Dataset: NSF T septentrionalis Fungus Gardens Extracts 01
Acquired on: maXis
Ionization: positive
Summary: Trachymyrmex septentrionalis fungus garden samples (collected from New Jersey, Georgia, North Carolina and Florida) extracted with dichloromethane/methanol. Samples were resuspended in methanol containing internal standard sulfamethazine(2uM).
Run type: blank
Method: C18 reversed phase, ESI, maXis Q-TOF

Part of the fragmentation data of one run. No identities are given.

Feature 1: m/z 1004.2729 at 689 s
peaks = [(355.0690, 999), (357.0681, 680), (356.0700, 565), (431.0855, 467), (359.0288, 381), (430.0887, 316), (373.0945, 314), (371.1002, 311), (299.0631, 298), (429.0893, 275), (361.0257, 271), (372.1017, 251), (360.0276, 250), (300.0638, 212)]

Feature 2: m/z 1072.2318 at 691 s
peaks = [(1003.2524, 999), (1005.2499, 888), (541.1182, 768), (1004.2452, 615), (542.1227, 547), (1006.2496, 471), (1007.2351, 357), (467.1053, 291), (543.1202, 266), (615.1499, 209), (581.1185, 202), (434.0753, 199), (617.1413, 190), (904.7377, 178)]

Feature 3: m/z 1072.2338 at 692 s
peaks = [(1003.2452, 999), (1004.2471, 924), (541.1226, 877), (1005.2380, 772), (542.1215, 611), (543.1187, 524), (507.0899, 493), (615.1380, 348), (1008.2452, 306), (1006.2686, 218), (1007.2389, 202), (468.1122, 195), (616.1345, 187), (1006.2215, 179)]

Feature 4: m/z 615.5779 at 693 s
peaks = [(615.5856, 999), (355.0669, 380), (287.0091, 313), (358.0677, 303), (420.9972, 284), (356.0767, 246), (285.0186, 185), (225.0430, 181), (417.0346, 158), (286.0111, 140), (239.1068, 136), (221.0766, 119), (227.0369, 114), (357.0716, 113)]

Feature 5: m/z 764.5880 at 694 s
peaks = [(706.6295, 999), (705.4912, 407), (454.2229, 293), (707.6363, 288), (184.0714, 272), (708.6445, 248), (761.5455, 245), (579.3545, 220), (706.5135, 204), (762.5009, 172), (686.1299, 170), (190.0234, 151), (554.3710, 146), (173.1348, 137)]

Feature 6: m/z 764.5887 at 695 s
peaks = [(706.6346, 999), (707.6332, 941), (579.3571, 486), (708.6421, 406), (706.5026, 361), (705.5066, 303), (451.3362, 225), (727.4827, 199), (761.5627, 167), (760.5966, 153), (761.0411, 143), (719.5257, 138), (571.0009, 131), (666.5635, 129)]

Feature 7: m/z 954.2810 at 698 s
peaks = [(237.0801, 999), (429.0864, 250), (299.0649, 246), (901.7292, 230), (300.0660, 157), (371.0860, 125), (664.5031, 119), (430.0926, 118), (507.3388, 115), (363.1510, 111), (281.0564, 105), (924.6313, 103), (300.0959, 101), (239.1044, 100)]

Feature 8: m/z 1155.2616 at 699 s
peaks = [(1155.2565, 999), (355.0695, 916), (1153.2540, 538), (373.0930, 419), (356.0691, 406), (357.0662, 266), (430.0886, 248), (431.0873, 186), (429.0954, 180), (223.0649, 162), (297.0837, 159), (300.0564, 140), (227.0611, 125), (432.1064, 117)]

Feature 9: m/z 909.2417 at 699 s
peaks = [(355.0686, 999), (359.0281, 892), (299.0578, 502), (429.0885, 488), (356.0660, 253), (357.0698, 220), (430.0889, 203), (285.0238, 180), (225.0430, 174), (281.0529, 174), (266.9938, 166), (602.5236, 157), (300.0578, 154), (371.1218, 144)]

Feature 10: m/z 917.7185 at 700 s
peaks = [(600.5012, 999), (215.0680, 938), (461.3722, 787), (590.8329, 742), (262.2246, 681), (801.8517, 658), (877.1656, 658), (638.4944, 643), (637.4650, 620), (883.6071, 613), (247.1927, 605), (193.1309, 598), (825.5618, 575), (253.9882, 560)]

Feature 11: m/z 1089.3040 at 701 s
peaks = [(237.0785, 999), (371.1022, 553), (355.0705, 507), (429.0909, 352), (356.0657, 331), (299.0622, 279), (359.0276, 232), (445.1236, 223), (311.1026, 198), (299.0880, 179), (239.0864, 173), (372.0943, 151), (341.0110, 109), (503.1150, 106)]

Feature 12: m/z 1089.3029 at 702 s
peaks = [(237.0787, 999), (355.0670, 557), (429.0881, 298), (430.0869, 270), (356.0674, 174), (239.0780, 161), (357.0703, 157), (371.0985, 150), (299.0600, 148), (223.0601, 132), (238.0778, 132), (359.0301, 126), (300.0625, 112), (373.0906, 109)]
